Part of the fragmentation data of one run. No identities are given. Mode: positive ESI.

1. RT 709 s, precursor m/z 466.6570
(242.2843, 10000)
(464.5116, 9548)
(464.7955, 6817)
(238.0980, 6477)
(465.1248, 6025)
(463.2683, 5570)
(463.7604, 5455)
(464.2742, 5341)
(265.9614, 5114)
(158.9625, 4774)
(464.3740, 4774)
(226.9529, 4545)
(399.2127, 4090)

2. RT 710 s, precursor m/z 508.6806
(256.2596, 10000)
(506.5543, 3921)
(172.1658, 3238)
(284.2895, 3238)
(447.7874, 2670)
(158.1490, 2500)
(243.1202, 2500)
(302.2010, 2500)
(158.9634, 2386)
(320.8141, 2386)
(382.4347, 2330)
(448.5499, 2330)
(506.3990, 2330)
(256.2947, 2273)
(466.4863, 2273)
(491.5321, 2216)
(505.5147, 2159)
(371.1631, 2101)

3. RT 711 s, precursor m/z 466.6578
(463.3026, 10000)
(247.9692, 9683)
(464.3140, 8413)
(409.1505, 8254)
(158.9574, 7460)
(265.9559, 7460)
(159.9686, 7143)
(298.0433, 6984)
(214.2497, 6667)
(285.8474, 6508)
(395.1635, 6508)
(294.9456, 6349)
(464.2583, 6190)
(269.8603, 5556)
(464.5132, 4444)

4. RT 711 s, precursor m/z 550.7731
(508.5405, 10000)
(509.5479, 5686)
(298.3406, 5398)
(481.2622, 5327)
(226.9534, 4822)
(441.1795, 4029)
(452.2411, 3527)
(281.1364, 3382)
(548.3212, 3382)
(254.2814, 3239)
(312.9254, 3239)
(478.9818, 3239)
(142.1627, 3165)
(267.2123, 3165)
(243.1264, 3094)
(254.3047, 3094)
(379.9248, 2950)
(550.7761, 2950)

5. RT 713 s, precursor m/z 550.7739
(508.5453, 10000)
(509.5537, 5503)
(298.3434, 3087)
(226.9507, 2789)
(481.2668, 2082)
(548.8503, 2082)
(338.3391, 2008)
(509.0574, 1971)
(180.1131, 1784)
(525.5822, 1784)
(547.3531, 1748)
(548.3520, 1673)
(220.0753, 1636)
(282.3211, 1599)
(350.8022, 1599)
(373.1338, 1599)
(140.1417, 1561)
(152.8664, 1561)

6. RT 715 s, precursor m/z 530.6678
(226.9490, 10000)
(528.5620, 2884)
(149.0243, 2461)
(528.4242, 2193)
(251.1180, 2077)
(135.0913, 2038)
(376.2549, 2038)
(279.2764, 1923)
(528.4919, 1846)
(160.9662, 1807)
(397.9120, 1807)
(399.3629, 1807)
(354.8927, 1731)
(464.2649, 1731)
(469.7912, 1692)
(528.7766, 1692)
(107.9635, 1654)
(392.9141, 1654)

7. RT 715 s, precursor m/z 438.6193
(199.0981, 10000)
(303.1553, 9623)
(371.1559, 9623)
(260.8959, 8868)
(242.2807, 8681)
(399.2469, 8304)
(265.0977, 7172)
(390.3071, 6603)
(214.2597, 5662)

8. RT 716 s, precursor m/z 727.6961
(685.4305, 10000)
(686.4320, 3708)
(724.6568, 1943)
(226.9490, 1824)
(687.4361, 1724)
(725.6538, 1624)
(158.9627, 1462)
(252.8744, 1462)
(660.7979, 1343)
(568.2319, 1262)
(710.5198, 1202)
(594.9276, 1122)
(725.0320, 1122)
(209.0760, 1102)
(724.4963, 1082)
(685.1664, 1002)
(329.2582, 982)
(263.1185, 962)

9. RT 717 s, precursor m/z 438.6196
(265.9538, 10000)
(305.2518, 9793)
(186.9021, 9184)
(301.0075, 8977)
(242.2872, 8776)
(429.4115, 8776)
(405.2256, 8161)
(243.9329, 7960)
(436.2801, 7753)
(372.1629, 7552)
(389.0619, 7552)
(394.4106, 7345)
(406.7292, 7345)
(320.8521, 7144)
(370.2421, 7144)

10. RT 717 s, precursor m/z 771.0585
(226.9504, 10000)
(498.9026, 2673)
(430.9092, 2212)
(566.8885, 1981)
(362.9285, 1506)
(158.9604, 1438)
(294.9390, 1235)
(263.1230, 1208)
(707.6276, 909)
(634.8745, 828)
(638.9014, 719)
(531.8287, 706)
(702.8536, 706)
(225.9757, 679)
(119.0900, 665)
(227.9484, 665)
(467.4650, 665)
(343.2741, 638)

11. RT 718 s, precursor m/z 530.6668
(226.9510, 10000)
(251.0874, 4142)
(259.9141, 3672)
(305.1659, 3672)
(158.9633, 3593)
(527.5436, 3593)
(272.8103, 3515)
(527.3334, 3437)
(399.3716, 3358)
(440.4940, 3358)
(530.6700, 3203)
(277.1729, 3047)
(329.1185, 3047)
(492.9713, 2968)
(304.1794, 2890)
(328.0544, 2813)
(400.2868, 2813)
(220.1836, 2735)

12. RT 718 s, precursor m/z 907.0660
(226.9500, 10000)
(158.9642, 5000)
(362.9236, 3792)
(634.8777, 3347)
(904.5693, 2842)
(227.9544, 2318)
(702.8540, 2117)
(903.5620, 2076)
(226.9827, 1875)
(625.2592, 1854)
(904.7300, 1653)
(626.2612, 1512)
(565.2435, 1451)
(567.2476, 1432)
(430.9124, 1411)
(538.2526, 1411)
(494.5656, 1290)
(537.2518, 1250)

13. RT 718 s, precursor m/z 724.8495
(685.4339, 10000)
(686.4425, 3118)
(687.4327, 2773)
(362.9203, 2004)
(722.4997, 1683)
(226.9531, 1411)
(409.1785, 1387)
(152.1113, 1287)
(409.0336, 1213)
(411.3188, 1188)
(551.4436, 1163)
(218.9196, 1139)
(721.6360, 1139)
(404.9266, 1114)
(451.0398, 1114)
(655.0604, 1114)
(90.1144, 1089)
(275.0863, 1089)

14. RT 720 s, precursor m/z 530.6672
(226.9487, 10000)
(430.9112, 6934)
(217.0995, 5224)
(354.2526, 5224)
(527.4513, 5135)
(528.5408, 4504)
(528.7180, 4235)
(227.9578, 4143)
(158.9621, 4054)
(209.9867, 3874)
(527.5701, 3874)
(241.0359, 3782)
(297.1981, 3782)
(527.3943, 3782)
(294.9381, 3693)
(528.3840, 3602)
(243.9364, 3513)
(465.2125, 3513)

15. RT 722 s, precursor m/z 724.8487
(685.4307, 10000)
(686.4390, 6914)
(226.9449, 2917)
(722.4864, 2646)
(687.4401, 2157)
(347.2749, 1447)
(221.1169, 1274)
(253.1720, 1250)
(401.9274, 1201)
(430.9203, 1177)
(315.2698, 1103)
(235.1521, 1078)
(570.8629, 1078)
(420.8891, 1054)
(640.9601, 1054)
(200.9544, 1030)
(355.2526, 1005)
(498.9701, 1005)

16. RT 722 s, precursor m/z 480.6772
(477.6571, 10000)
(299.9052, 6118)
(477.4875, 6000)
(416.9070, 5882)
(469.0489, 5882)
(393.2517, 5645)
(197.1245, 5295)
(478.4709, 5059)
(156.9606, 4823)
(447.1767, 4823)
(460.7410, 4705)
(230.9925, 4589)
(343.2038, 4352)
(466.7499, 4352)
(280.0443, 4236)
(442.4160, 4236)
(441.4057, 3648)

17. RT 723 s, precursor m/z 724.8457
(685.6022, 10000)
(686.6108, 3325)
(687.6299, 1952)
(657.5215, 1899)
(679.5694, 1874)
(722.6413, 1847)
(721.6602, 1715)
(722.8013, 1531)
(447.3907, 1477)
(252.9400, 1372)
(97.1299, 1293)
(301.2958, 1214)
(227.0047, 1187)
(470.9517, 1187)
(306.2075, 1161)
(716.3622, 1135)
(462.3316, 1082)
(547.5232, 1082)

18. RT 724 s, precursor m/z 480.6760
(442.5096, 10000)
(245.1889, 8987)
(441.5132, 8843)
(223.2374, 7535)
(209.1441, 6956)
(385.4333, 6956)
(474.6941, 6667)
(478.5114, 6522)
(447.2870, 6233)
(321.3948, 5943)
(413.1644, 5943)
(227.0544, 5654)
(237.7318, 5654)
(409.4303, 5509)
(295.0756, 5364)
(426.1061, 5217)
(478.4615, 5072)

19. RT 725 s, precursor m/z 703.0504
(431.1210, 10000)
(227.0601, 3953)
(363.1018, 3066)
(567.1638, 2900)
(499.1417, 2783)
(159.0396, 2013)
(699.8181, 1094)
(500.1410, 754)
(699.3370, 679)
(295.0810, 630)
(432.1184, 597)
(699.9881, 555)
(700.9527, 539)
(635.1931, 497)
(686.0048, 489)
(364.1095, 464)
(228.0612, 439)
(273.3212, 431)

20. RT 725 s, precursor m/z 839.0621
(227.0610, 10000)
(703.2060, 3745)
(567.1647, 2585)
(431.1206, 2522)
(635.1878, 1980)
(363.1006, 1488)
(159.0408, 1349)
(538.1697, 971)
(587.7443, 895)
(771.2304, 883)
(706.9755, 833)
(585.7434, 820)
(535.6210, 757)
(291.3251, 706)
(159.0631, 681)
(219.2077, 668)
(836.8055, 668)
(277.3076, 656)

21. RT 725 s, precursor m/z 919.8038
(578.5640, 10000)
(227.0610, 6146)
(918.0253, 5802)
(536.4973, 4926)
(431.1217, 4730)
(478.4882, 4633)
(651.5934, 4242)
(563.5420, 4097)
(491.4794, 4046)
(622.5883, 3999)
(506.5077, 3851)
(499.1336, 3753)
(562.5240, 3659)
(535.5126, 3561)
(579.5664, 3561)
(477.4870, 3511)
(652.5974, 3511)
(243.0395, 3413)

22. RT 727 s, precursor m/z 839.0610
(227.0601, 10000)
(567.1613, 4954)
(703.2024, 3276)
(431.1209, 3125)
(363.1053, 2825)
(159.0391, 2561)
(635.1797, 2449)
(771.2250, 1752)
(499.1394, 1450)
(164.9967, 1318)
(706.9653, 1281)
(585.7253, 1093)
(823.5565, 1036)
(836.2290, 1017)
(704.1851, 998)
(551.7998, 979)
(494.8118, 961)
(508.6959, 961)

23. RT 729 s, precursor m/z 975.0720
(227.0613, 10000)
(431.1213, 5283)
(363.1048, 4426)
(703.2086, 3606)
(839.2422, 2896)
(635.1900, 2477)
(972.2206, 2295)
(499.1326, 2222)
(907.2534, 1985)
(567.1627, 1821)
(295.0774, 1748)
(771.2178, 1731)
(364.1039, 1566)
(704.2034, 1166)
(973.0923, 1038)
(591.5620, 1002)
(786.4652, 1002)
(904.8228, 947)

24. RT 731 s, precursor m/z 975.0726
(227.0610, 10000)
(703.2004, 3440)
(431.1205, 3120)
(839.2419, 2554)
(363.0981, 2465)
(159.0397, 2198)
(771.2228, 1986)
(567.1631, 1702)
(907.2574, 1666)
(635.1890, 1508)
(971.2263, 1437)
(295.0775, 1383)
(499.1432, 1241)
(911.0899, 1152)
(777.2145, 1117)
(386.1826, 1046)
(433.1431, 1046)
(706.9707, 1011)

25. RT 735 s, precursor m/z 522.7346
(520.8353, 10000)
(116.9616, 6538)
(227.0598, 6538)
(520.4877, 6055)
(483.6599, 5000)
(184.9764, 4613)
(486.0310, 4518)
(331.0046, 4422)
(389.1183, 4324)
(438.7208, 4229)
(484.9433, 4133)
(201.0566, 4038)
(457.0680, 4038)
(159.0415, 3940)
(322.0152, 3940)
(455.4113, 3940)
(477.5463, 3940)
(479.4753, 3940)

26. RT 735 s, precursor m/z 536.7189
(454.0102, 10000)
(495.5309, 9071)
(161.1029, 7198)
(409.3889, 5735)
(534.1059, 5735)
(316.9560, 5333)
(516.7999, 5333)
(534.8237, 5201)
(122.1566, 5066)
(165.0044, 5066)
(185.9767, 5066)
(336.9873, 5066)
(534.7777, 5066)
(266.0911, 4934)
(269.0923, 4802)
(331.0033, 4802)
(352.9649, 4802)
(393.0192, 4802)

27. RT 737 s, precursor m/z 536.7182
(266.0878, 10000)
(534.8116, 6252)
(535.1129, 5523)
(394.2507, 5418)
(518.3206, 5418)
(533.7186, 5314)
(534.0931, 5209)
(311.2792, 5105)
(331.0136, 5000)
(173.0649, 4899)
(287.3266, 4899)
(464.3837, 4794)
(108.0223, 4690)
(198.0728, 4690)
(227.0628, 4690)
(267.1037, 4690)
(489.6705, 4585)
(533.5485, 4585)

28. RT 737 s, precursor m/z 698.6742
(227.0631, 10000)
(431.1206, 6299)
(567.1690, 3186)
(295.0753, 1915)
(696.9574, 1400)
(159.0399, 1271)
(635.1638, 1271)
(163.2115, 1142)
(695.8498, 1124)
(695.9454, 1124)
(431.1938, 1068)
(629.7575, 1050)
(499.1387, 976)
(256.1830, 902)
(561.5579, 884)
(559.1147, 865)
(560.1719, 829)
(670.2894, 829)

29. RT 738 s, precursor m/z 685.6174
(683.7648, 10000)
(227.0631, 7383)
(363.1034, 4000)
(683.9804, 3077)
(664.7685, 3000)
(253.2794, 2269)
(146.1848, 2193)
(481.1584, 2193)
(643.8557, 2077)
(207.1531, 2038)
(314.3386, 2000)
(672.7913, 2000)
(525.5922, 1962)
(520.4527, 1884)
(184.1811, 1846)
(623.9454, 1846)
(683.6824, 1846)
(497.1517, 1807)

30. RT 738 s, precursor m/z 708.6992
(663.7730, 10000)
(495.5055, 6533)
(551.5920, 3203)
(439.4156, 2922)
(496.5086, 2603)
(664.7724, 2378)
(552.5961, 2303)
(227.0588, 1816)
(706.9796, 1461)
(607.6750, 1367)
(371.3475, 1293)
(440.4192, 1161)
(302.3296, 1086)
(133.0480, 992)
(201.1438, 992)
(551.7662, 992)
(213.1114, 955)
(432.1234, 955)

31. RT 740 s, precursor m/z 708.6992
(663.7732, 10000)
(495.5052, 9443)
(551.5939, 5347)
(664.7830, 4294)
(496.5056, 3494)
(607.6803, 3479)
(439.4145, 2559)
(608.6855, 2029)
(665.7809, 1743)
(552.5977, 1316)
(497.5138, 1260)
(440.4192, 1102)
(706.9585, 1006)
(383.3322, 840)
(666.7806, 800)
(498.5132, 760)
(706.8065, 578)
(384.3307, 570)

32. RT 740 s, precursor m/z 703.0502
(431.1218, 10000)
(227.0608, 9624)
(363.1018, 4216)
(495.5101, 3730)
(663.7721, 2847)
(551.5907, 2162)
(439.4167, 2108)
(567.1562, 1748)
(159.0390, 1693)
(685.7587, 1405)
(153.9679, 1388)
(499.1430, 1351)
(482.5482, 1243)
(699.8900, 1225)
(699.7881, 1063)
(432.1175, 1027)
(146.1922, 1009)
(607.6728, 955)

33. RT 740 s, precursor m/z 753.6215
(685.7663, 10000)
(709.7266, 5264)
(686.7698, 4141)
(711.7239, 3545)
(363.1047, 2717)
(712.7191, 2463)
(687.7807, 2378)
(693.6655, 1295)
(710.7217, 1295)
(227.0604, 1274)
(217.2313, 1252)
(510.6907, 1083)
(727.8268, 1040)
(356.6653, 1019)
(264.2974, 977)
(635.1880, 977)
(714.7382, 977)
(424.4668, 934)

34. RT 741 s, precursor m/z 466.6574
(227.0605, 10000)
(464.5135, 5407)
(266.0893, 4275)
(363.1071, 3395)
(101.1048, 2767)
(328.0363, 2703)
(155.1011, 2641)
(463.4920, 2515)
(270.1182, 2451)
(302.0493, 2451)
(325.1406, 2451)
(378.3949, 2451)
(295.0846, 2389)
(464.4671, 2325)
(463.9849, 2200)
(463.5246, 1887)

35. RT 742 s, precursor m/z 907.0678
(227.0610, 10000)
(771.2215, 3064)
(537.4803, 3022)
(431.1187, 2759)
(703.2054, 2637)
(241.2933, 2595)
(903.9999, 2537)
(635.1810, 2292)
(905.1004, 1968)
(363.0973, 1825)
(839.2485, 1785)
(245.2281, 1582)
(499.1367, 1561)
(247.2306, 1542)
(228.0684, 1440)
(567.1551, 1278)
(614.5441, 1278)
(112.8478, 1156)

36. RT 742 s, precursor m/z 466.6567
(277.3239, 10000)
(464.5497, 10000)
(179.8525, 9803)
(212.1278, 9803)
(343.3274, 9803)
(464.4059, 9410)
(227.0616, 8624)
(201.0764, 8427)
(117.9778, 7842)
(159.0379, 7449)
(209.1033, 7252)
(277.0754, 7252)
(294.3197, 6859)
(345.3404, 6859)
(345.4254, 6859)
(266.1049, 6077)

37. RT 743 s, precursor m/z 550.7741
(548.8440, 10000)
(492.7948, 8144)
(186.1777, 7856)
(463.9556, 7284)
(496.9394, 7284)
(549.1190, 7000)
(521.8577, 6856)
(548.6063, 6856)
(547.6183, 6428)
(203.0741, 6144)
(244.2510, 6144)
(465.7495, 5856)
(351.3812, 5712)
(507.8477, 5284)
(227.0598, 5144)
(481.5008, 5144)

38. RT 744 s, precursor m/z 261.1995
(189.0296, 10000)
(259.0873, 9542)
(258.1687, 8635)
(179.0262, 8406)
(191.0286, 7956)

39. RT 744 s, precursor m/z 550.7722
(200.1494, 10000)
(548.4811, 8548)
(415.2690, 8001)
(530.9485, 7817)
(203.2076, 7638)
(292.0079, 7638)
(475.0316, 7638)
(159.0053, 7454)
(170.1280, 7454)
(518.4526, 7454)
(133.1361, 7275)
(290.1335, 7275)
(548.7008, 7275)
(548.9660, 7275)
(482.3706, 6728)
(135.0814, 6544)
(102.8577, 6365)
(512.5150, 6365)

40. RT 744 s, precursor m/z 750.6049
(709.5538, 10000)
(711.5549, 5342)
(710.5596, 5176)
(685.6055, 3647)
(686.6091, 2114)
(712.5574, 1768)
(694.5123, 1138)
(431.0198, 734)
(747.0103, 654)
(159.0002, 573)
(693.5160, 541)
(748.0429, 541)
(407.0725, 517)
(405.3356, 500)
(713.5591, 484)
(269.1690, 452)
(266.0240, 436)
(549.6470, 396)

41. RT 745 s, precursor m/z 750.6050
(709.3826, 10000)
(711.3809, 6675)
(710.3884, 5713)
(712.3862, 2366)
(685.4357, 1427)
(686.4459, 981)
(713.3883, 829)
(747.8475, 585)
(226.9501, 536)
(695.3475, 457)
(430.9138, 451)
(746.8496, 451)
(326.9393, 409)
(687.4474, 384)
(748.8589, 384)
(653.3182, 378)
(514.1527, 360)
(697.0210, 360)

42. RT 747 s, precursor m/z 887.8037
(591.2573, 10000)
(609.2707, 5582)
(226.9513, 4691)
(549.2473, 3914)
(592.2664, 3679)
(531.2399, 3408)
(610.2728, 3376)
(430.9165, 2426)
(593.2711, 2029)
(548.2346, 1902)
(559.2375, 1823)
(550.2445, 1776)
(608.2632, 1680)
(869.5472, 1427)
(551.2811, 1363)
(883.7901, 1252)
(560.2416, 1221)
(227.1271, 1173)

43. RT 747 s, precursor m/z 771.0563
(226.9500, 10000)
(430.9142, 5513)
(498.9003, 5166)
(566.8886, 3687)
(158.9624, 2856)
(362.9250, 2839)
(634.8753, 1960)
(108.0787, 1794)
(345.1567, 1246)
(294.9406, 1213)
(474.0629, 1113)
(89.1123, 1013)
(494.5596, 997)
(702.8657, 947)
(637.4920, 897)
(635.8917, 864)
(768.4742, 864)
(431.9109, 847)

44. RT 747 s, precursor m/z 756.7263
(712.3840, 10000)
(713.3893, 5176)
(711.3830, 2837)
(226.9525, 2625)
(685.4312, 1989)
(753.4182, 1815)
(362.9230, 1621)
(714.3878, 1487)
(686.4345, 1409)
(755.0496, 1332)
(687.9181, 1177)
(374.9072, 1062)
(430.9794, 984)
(201.9538, 965)
(227.9496, 965)
(620.0820, 965)
(688.6020, 946)
(294.9460, 908)

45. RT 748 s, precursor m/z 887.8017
(591.2584, 10000)
(592.2623, 6183)
(609.2711, 3574)
(559.2318, 2651)
(503.2407, 2540)
(593.2660, 2361)
(531.2399, 2247)
(610.2747, 2191)
(549.2507, 2012)
(550.2509, 1933)
(226.9497, 1922)
(608.2568, 1787)
(548.2397, 1765)
(494.5621, 1315)
(532.2427, 1202)
(590.2578, 1191)
(869.5500, 1124)
(575.2682, 1079)

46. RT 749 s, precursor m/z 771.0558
(226.9497, 10000)
(498.9003, 4084)
(430.9156, 3362)
(566.8838, 2050)
(634.8765, 1885)
(362.9248, 1748)
(158.9660, 1530)
(473.0673, 1147)
(417.0072, 1011)
(227.9501, 984)
(343.0061, 765)
(247.0548, 751)
(345.1639, 738)
(768.8080, 738)
(242.9153, 710)
(294.9345, 683)
(474.1030, 683)
(235.1321, 670)

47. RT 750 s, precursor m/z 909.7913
(226.9489, 10000)
(632.2480, 8525)
(631.2512, 7516)
(537.2216, 7387)
(581.2124, 6002)
(555.2346, 4771)
(556.2407, 4664)
(613.2380, 4406)
(430.9140, 3606)
(634.8678, 3563)
(702.8568, 3475)
(538.2305, 2570)
(599.2257, 2181)
(770.8474, 2181)
(362.9257, 2094)
(566.8793, 1986)
(587.2610, 1814)
(583.2180, 1792)

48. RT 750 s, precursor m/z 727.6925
(685.4330, 10000)
(686.4330, 5093)
(687.4403, 1534)
(725.6551, 685)
(226.9462, 563)
(686.8303, 441)
(688.4410, 414)
(657.4399, 380)
(686.2202, 360)
(723.6467, 353)
(465.4757, 346)
(362.9222, 339)
(420.8862, 319)
(231.1507, 312)
(340.1661, 312)
(311.2898, 305)
(685.5875, 305)
(158.9640, 299)

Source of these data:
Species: Cyanobacteria
MS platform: maXis
Preparation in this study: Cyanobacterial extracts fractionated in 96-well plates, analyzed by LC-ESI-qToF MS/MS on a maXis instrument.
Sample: method: LC-ESI-qToF MS/MS, maXis
Project: Cyanobacteria
